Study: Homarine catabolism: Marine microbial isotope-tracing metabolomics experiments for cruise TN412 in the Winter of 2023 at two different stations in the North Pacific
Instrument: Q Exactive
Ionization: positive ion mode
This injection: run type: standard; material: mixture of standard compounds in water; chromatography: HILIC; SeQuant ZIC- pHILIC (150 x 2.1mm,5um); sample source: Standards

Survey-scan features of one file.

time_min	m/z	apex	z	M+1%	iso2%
0.80	570.846	2.9e4	-	-	-
0.80	186.944	2.5e4	-	-	-
0.82	112.051	4.2e4	-	-	-
0.82	109.102	2.9e4	-	-	-
0.82	82.053	2.6e4	-	-	-
0.83	157.170	4.5e4	-	-	-
0.83	240.171	3.4e4	-	-	-
0.85	216.095	3.7e4	-	-	-
0.85	60.057	2.8e4	-	-	-
0.86	239.149	2.8e4	-	-	-
0.88	89.080	2.8e4	-	-	-
0.89	112.051	4.9e4	-	-	-
0.89	105.045	3.6e4	-	-	-
0.89	226.180	2.6e4	-	-	-
0.89	105.074	2.6e4	-	-	-
0.91	73.040	2.5e4	-	-	-
0.91	149.117	2.5e4	-	-	-
0.92	125.090	3.3e4	-	-	-
0.92	217.107	2.8e4	-	-	-
0.94	95.024	1.3e5	-	-	-
0.95	186.944	3.2e4	-	-	-
0.95	141.051	3.0e4	-	-	-
0.97	129.066	2.9e4	-	-	-
0.99	112.175	5.9e4	-	-	-
0.99	100.040	3.3e4	-	-	-
0.99	97.084	2.7e4	-	-	-
1.00	112.050	4.5e4	-	-	-
1.00	102.034	3.6e4	-	-	-
1.00	124.042	3.5e4	-	-	-
1.00	324.217	3.2e4	-	-	-
1.00	159.030	3.1e4	-	-	-
1.00	355.934	2.8e4	-	-	-
1.02	112.200	3.3e4	-	-	-
1.03	436.342	5.7e4	-	-	-
1.03	91.042	3.0e4	-	-	-
1.06	111.067	2.5e4	-	-	-
1.11	89.060	2.6e4	-	-	-
1.12	153.139	3.7e4	-	-	-
1.12	382.130	3.0e4	-	-	-
1.14	112.421	3.8e4	-	-	-
1.15	312.229	3.4e4	-	-	-
1.15	288.289	2.5e4	-	-	-
1.15	172.152	2.5e4	-	-	-
1.17	112.051	5.9e4	-	-	-
1.17	236.113	2.8e4	-	-	-
1.19	239.148	2.9e4	-	-	-
1.19	285.181	2.9e4	-	-	-
1.22	112.051	4.7e4	-	-	-
1.22	104.037	3.0e4	-	-	-
1.22	392.287	2.9e4	-	-	-
1.23	177.055	3.4e4	-	-	-
1.23	215.164	2.6e4	-	-	-
1.25	223.096	2.8e4	-	-	-
1.25	65.027	2.6e4	-	-	-
1.28	89.080	3.2e4	-	-	-
1.28	164.136	2.9e4	-	-	-
1.28	279.159	2.9e4	-	-	-
1.29	96.045	2.9e4	-	-	-
1.29	335.011	2.5e4	-	-	-
1.31	112.087	2.1e5	-	-	-
1.31	106.053	4.2e4	-	-	-
1.31	125.038	3.3e4	-	-	-
1.31	100.051	3.2e4	-	-	-
1.31	216.095	2.8e4	-	-	-
1.32	105.045	4.4e4	-	-	-
1.34	136.087	6.1e4	-	-	-
1.34	101.108	2.6e4	-	-	-
1.37	288.289	2.7e4	-	-	-
1.38	122.071	1.7e5	-	-	-
1.38	137.082	1.2e5	-	-	-
1.38	140.082	8.8e4	-	-	-
1.38	128.082	5.6e4	-	-	-
1.38	152.082	4.5e4	-	-	-
1.38	108.056	3.9e4	-	-	-
1.38	114.066	3.8e4	-	-	-
1.38	387.180	3.7e4	-	-	-
1.40	460.269	5.9e4	-	-	-
1.42	432.238	8.0e4	1	29	-
1.42	159.030	2.9e4	-	-	-
1.42	285.181	2.8e4	-	-	-
1.43	492.323	3.8e4	-	-	-
1.43	227.212	3.1e4	-	-	-
1.43	415.211	3.0e4	-	-	-
1.43	239.149	3.0e4	-	-	-
1.43	313.191	2.5e4	-	-	-
1.45	86.097	8.8e4	-	-	-
1.45	112.421	5.4e4	-	-	-
1.46	252.025	3.3e4	-	-	-
1.46	116.071	3.0e4	-	-	-
1.48	153.139	3.6e4	-	-	-
1.51	82.053	3.0e4	-	-	-
1.51	402.882	2.6e4	-	-	-
1.52	163.075	3.2e4	-	-	-
1.54	158.154	6.9e4	-	-	-
1.54	183.078	6.6e4	-	-	-
1.54	180.159	6.4e4	-	-	-
1.54	404.206	3.5e4	-	-	-
1.54	199.169	3.3e4	-	-	-
1.54	313.143	3.2e4	-	-	-
1.54	358.201	2.5e4	-	-	-
1.54	243.207	2.5e4	-	-	-
1.55	98.985	4.8e4	-	-	-
1.55	217.107	4.6e4	-	-	-
1.55	96.045	3.7e4	-	-	-
1.55	111.067	2.6e4	-	-	-
1.57	226.123	4.6e4	-	-	-
1.58	228.196	1.7e5	-	-	-
1.58	324.217	3.3e4	-	-	-
1.58	227.212	3.2e4	-	-	-
1.58	218.139	2.5e4	-	-	-
1.60	273.253	6.1e4	-	-	-
1.60	112.421	5.3e4	-	-	-
1.60	217.089	2.6e4	-	-	-
1.60	102.034	2.6e4	-	-	-
1.62	159.030	2.5e4	-	-	-
1.63	112.051	6.2e4	-	-	-
1.63	117.102	2.7e4	-	-	-
1.63	365.207	2.5e4	-	-	-
1.65	128.107	7.4e4	-	-	-
1.65	177.055	3.6e4	-	-	-
1.65	144.927	3.6e4	-	-	-
1.65	229.199	3.1e4	-	-	-
1.66	172.097	7.3e4	-	-	-
1.66	223.096	3.2e4	-	-	-
1.68	183.065	5.0e4	-	-	-
1.68	228.232	3.6e4	-	-	-
1.68	164.136	3.1e4	-	-	-
1.68	256.133	3.0e4	-	-	-
1.68	197.129	2.5e4	-	-	-
1.69	160.097	8.2e4	-	-	-
1.69	204.087	4.1e4	-	-	-
1.69	149.117	3.8e4	-	-	-
1.69	129.957	2.6e4	-	-	-
1.69	84.081	2.5e4	-	-	-
1.71	104.037	2.6e4	-	-	-
1.72	65.027	2.8e4	-	-	-
1.74	99.092	8.6e4	-	-	-
1.74	103.087	8.2e4	-	-	-
1.74	392.288	4.3e4	-	-	-
1.74	77.039	3.0e4	-	-	-
1.74	216.095	2.6e4	-	-	-
1.75	112.175	7.2e4	-	-	-
1.75	112.051	5.8e4	-	-	-
1.75	112.200	3.9e4	-	-	-
1.77	156.138	2.1e5	1	12	-
1.77	109.102	3.2e4	-	-	-
1.77	215.164	2.6e4	-	-	-
1.78	473.198	2.0e5	-	-	-
1.78	119.069	9.5e4	-	-	-
1.78	307.096	3.0e4	-	-	-
1.78	312.229	2.6e4	-	-	-
1.80	106.053	3.2e4	-	-	-
1.81	332.170	6.1e4	-	-	-
1.81	112.421	5.5e4	-	-	-
1.81	135.102	4.5e4	-	-	-
1.81	395.239	4.2e4	-	-	-
1.81	198.185	4.1e4	-	-	-
1.81	116.071	2.7e4	-	-	-
1.83	112.024	3.6e4	-	-	-
1.86	137.082	2.4e5	-	-	-
1.86	84.056	2.3e5	-	-	-
1.86	151.098	2.0e5	-	-	-
1.86	136.087	1.8e5	-	-	-
1.86	102.067	1.8e5	-	-	-
1.86	113.071	1.7e5	-	-	-
1.86	166.098	1.5e5	-	-	-
1.86	127.087	1.3e5	-	-	-
1.86	165.113	1.3e5	-	-	-
1.86	117.066	1.3e5	-	-	-
1.86	139.098	1.2e5	-	-	-
1.86	128.082	1.1e5	-	-	-
1.86	126.066	1.1e5	-	-	-
1.86	89.071	9.3e4	-	-	-
1.86	152.082	9.2e4	-	-	-
1.86	114.066	9.2e4	-	-	-
1.86	138.066	8.6e4	-	-	-
1.86	141.102	6.3e4	-	-	-
1.86	236.113	5.6e4	-	-	-
1.86	126.092	4.5e4	-	-	-
1.86	100.040	4.0e4	-	-	-
1.86	111.067	3.9e4	-	-	-
1.86	157.097	3.9e4	-	-	-
1.86	129.066	3.8e4	-	-	-
1.86	230.140	3.5e4	-	-	-
1.86	68.050	2.9e4	-	-	-
1.86	125.090	2.8e4	-	-	-
1.86	102.034	2.7e4	-	-	-
1.89	103.087	1.2e5	-	-	-
1.89	350.181	9.4e4	-	-	-
1.89	84.064	7.0e4	-	-	-
1.89	270.038	4.8e4	-	-	-
1.89	365.207	2.7e4	-	-	-
1.89	399.109	2.7e4	-	-	-
1.89	89.060	2.6e4	-	-	-
1.89	82.053	2.6e4	-	-	-
1.91	226.180	5.5e4	-	-	-
1.91	343.295	5.1e4	-	-	-
1.91	244.191	3.9e4	-	-	-
1.92	130.065	6.9e4	-	-	-
1.92	112.421	4.6e4	-	-	-
